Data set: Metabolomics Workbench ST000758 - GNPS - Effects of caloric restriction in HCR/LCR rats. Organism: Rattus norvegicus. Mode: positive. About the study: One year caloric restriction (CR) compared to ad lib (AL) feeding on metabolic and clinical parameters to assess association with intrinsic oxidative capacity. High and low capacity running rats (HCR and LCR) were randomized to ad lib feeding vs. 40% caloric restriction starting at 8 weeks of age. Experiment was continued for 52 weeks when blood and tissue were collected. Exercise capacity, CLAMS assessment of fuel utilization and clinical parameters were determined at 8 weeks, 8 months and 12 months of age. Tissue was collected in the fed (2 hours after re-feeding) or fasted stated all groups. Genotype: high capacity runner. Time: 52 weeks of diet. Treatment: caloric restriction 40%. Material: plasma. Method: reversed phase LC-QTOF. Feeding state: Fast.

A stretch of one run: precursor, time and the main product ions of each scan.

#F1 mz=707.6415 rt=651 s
707.649 / 84; 690.714 / 42; 690.675 / 32; 648.578 / 10; 610.535 / 80; 410.390 / 16; 386.394 / 40; 385.372 / 48; 311.259 / 36; 59.064 / 100

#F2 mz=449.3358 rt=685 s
449.340 / 100; 389.150 / 3; 102.128 / 5; 59.063 / 64

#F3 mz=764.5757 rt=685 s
764.568 / 100; 747.618 / 1; 747.340 / 3; 729.610 / 1; 729.580 / 3; 691.414 / 1; 617.175 / 1; 579.535 / 11; 449.289 / 1; 413.264 / 1; 184.078 / 2; 184.066 / 1; 177.124 / 1; 102.128 / 15; 60.084 / 1

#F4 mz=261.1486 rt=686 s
242.956 / 8; 226.184 / 9; 226.115 / 8; 201.075 / 10; 201.028 / 16; 177.040 / 8; 160.040 / 20; 159.998 / 25; 159.038 / 15; 159.030 / 12; 158.997 / 29; 158.021 / 11; 141.039 / 18; 140.967 / 13; 140.001 / 32; 99.978 / 30; 98.976 / 100; 71.953 / 9

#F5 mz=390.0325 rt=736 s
373.305 / 78; 373.232 / 11; 373.184 / 19; 355.287 / 100; 355.249 / 20; 346.019 / 17; 330.002 / 12; 303.978 / 16; 294.905 / 20; 276.896 / 22; 264.022 / 12; 263.237 / 28; 220.967 / 17; 207.089 / 11; 181.017 / 48; 149.044 / 13; 102.128 / 26; 88.114 / 37

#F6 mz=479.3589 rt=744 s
89.116 / 23; 88.113 / 100

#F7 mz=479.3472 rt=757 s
89.116 / 22; 88.113 / 100

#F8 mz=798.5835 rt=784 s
798.582 / 14; 408.306 / 2; 391.284 / 100; 279.159 / 8; 261.148 / 4; 167.033 / 8; 149.023 / 21

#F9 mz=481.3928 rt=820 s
481.400 / 100; 464.382 / 20; 464.124 / 15; 446.369 / 12; 421.221 / 6; 421.054 / 9; 420.970 / 37; 413.261 / 17; 379.015 / 15; 338.971 / 14; 319.000 / 9; 300.991 / 12; 275.013 / 35; 257.000 / 42; 256.965 / 12; 214.958 / 7; 89.116 / 38; 88.113 / 86

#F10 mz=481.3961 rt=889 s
481.397 / 100; 464.386 / 13; 446.373 / 15; 420.968 / 26; 413.270 / 14; 379.062 / 8; 379.015 / 11; 338.972 / 8; 319.004 / 7; 316.903 / 11; 300.987 / 15; 298.894 / 7; 275.013 / 25; 257.001 / 35; 256.964 / 12; 102.128 / 6; 89.116 / 36; 88.113 / 74

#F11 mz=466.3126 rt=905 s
466.318 / 100; 449.263 / 7; 449.123 / 19; 406.318 / 4; 364.026 / 3; 88.114 / 97; 74.098 / 8

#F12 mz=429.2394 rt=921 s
429.241 / 100; 385.005 / 2; 383.329 / 23; 371.161 / 1; 369.205 / 3; 369.187 / 2; 341.018 / 1; 324.981 / 1; 322.902 / 1; 302.998 / 1; 281.014 / 1; 264.986 / 1; 165.090 / 1; 103.131 / 1; 102.130 / 3; 89.114 / 1; 88.113 / 5; 59.062 / 1

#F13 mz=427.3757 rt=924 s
427.374 / 68; 410.408 / 39; 357.051 / 11; 355.876 / 11; 345.012 / 29; 344.985 / 54; 339.041 / 7; 337.857 / 14; 324.323 / 10; 323.028 / 16; 315.249 / 14; 262.982 / 63; 221.011 / 12; 203.127 / 14; 185.117 / 100; 139.111 / 11; 102.128 / 27; 88.115 / 17

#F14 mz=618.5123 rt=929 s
618.515 / 100; 577.325 / 1; 558.244 / 4; 558.214 / 3; 413.268 / 3; 413.254 / 1; 228.267 / 18; 102.130 / 3; 88.113 / 21

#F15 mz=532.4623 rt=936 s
515.412 / 100; 413.289 / 3; 347.224 / 3; 329.214 / 37; 161.027 / 3; 143.016 / 31; 115.022 / 3; 89.006 / 3; 55.021 / 3

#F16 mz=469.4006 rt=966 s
469.400 / 100; 452.362 / 14; 409.020 / 11; 367.001 / 7; 102.129 / 23; 88.114 / 9

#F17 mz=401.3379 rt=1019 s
401.340 / 100; 383.331 / 8; 365.320 / 3; 341.181 / 2; 341.094 / 4; 301.138 / 1; 298.984 / 2; 298.944 / 1; 296.958 / 3; 296.932 / 1; 289.067 / 6; 280.925 / 1; 269.105 / 2; 227.063 / 2; 121.100 / 1; 89.117 / 3; 88.113 / 12; 59.062 / 2

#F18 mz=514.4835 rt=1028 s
514.481 / 99; 289.969 / 3; 230.954 / 3; 100.112 / 3; 88.113 / 100

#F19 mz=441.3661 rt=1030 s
441.370 / 100; 424.244 / 2; 383.308 / 19; 381.224 / 8; 380.957 / 14; 380.930 / 6; 364.195 / 14; 321.207 / 6; 321.055 / 6; 298.953 / 5; 276.949 / 14; 260.959 / 9; 234.998 / 3; 233.000 / 5; 172.939 / 10; 102.129 / 5; 88.112 / 50; 59.062 / 9

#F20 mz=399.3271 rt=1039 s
399.324 / 100; 382.366 / 2; 381.314 / 19; 363.305 / 2; 356.976 / 7; 353.318 / 2; 339.152 / 6; 338.967 / 50; 299.164 / 4; 296.294 / 3; 274.975 / 7; 256.964 / 22; 214.953 / 2; 180.980 / 2; 175.110 / 2; 173.096 / 4; 102.129 / 2; 88.112 / 3

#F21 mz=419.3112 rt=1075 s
419.315 / 87; 402.339 / 32; 376.877 / 21; 338.899 / 20; 316.979 / 23; 316.939 / 39; 304.908 / 20; 298.939 / 38; 293.173 / 23; 275.164 / 42; 272.972 / 20; 270.952 / 18; 252.938 / 29; 238.948 / 19; 149.023 / 100; 127.149 / 18; 71.088 / 20; 57.072 / 17

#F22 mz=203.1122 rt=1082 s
203.111 / 25; 186.119 / 6; 185.127 / 5; 185.087 / 8; 173.106 / 5; 161.067 / 31; 161.030 / 13; 143.078 / 5; 143.055 / 51; 143.033 / 9; 143.021 / 13; 143.008 / 5; 122.072 / 7; 119.019 / 24; 115.055 / 6; 111.005 / 6; 101.008 / 100; 82.999 / 61

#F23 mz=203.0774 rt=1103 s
186.116 / 7; 185.093 / 6; 184.977 / 3; 173.112 / 3; 162.030 / 3; 161.968 / 7; 161.093 / 4; 161.066 / 33; 161.032 / 13; 145.066 / 5; 143.055 / 53; 143.019 / 24; 142.926 / 3; 119.018 / 21; 111.003 / 6; 101.951 / 5; 101.008 / 100; 82.999 / 57

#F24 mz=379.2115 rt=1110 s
319.001 / 4; 318.965 / 2; 276.965 / 11; 275.012 / 11; 274.974 / 8; 258.958 / 20; 256.999 / 9; 256.965 / 26; 249.073 / 2; 232.965 / 20; 214.954 / 100; 198.958 / 3; 196.942 / 6; 172.942 / 15; 154.932 / 7; 149.023 / 15; 98.976 / 3

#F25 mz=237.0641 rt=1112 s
219.088 / 4; 219.053 / 13; 219.017 / 6; 195.037 / 7; 177.078 / 2; 177.045 / 9; 177.007 / 14; 159.070 / 3; 159.033 / 24; 158.996 / 58; 157.054 / 2; 116.986 / 8; 116.968 / 7; 99.011 / 2; 98.976 / 100; 88.114 / 3; 71.954 / 2; 54.988 / 3
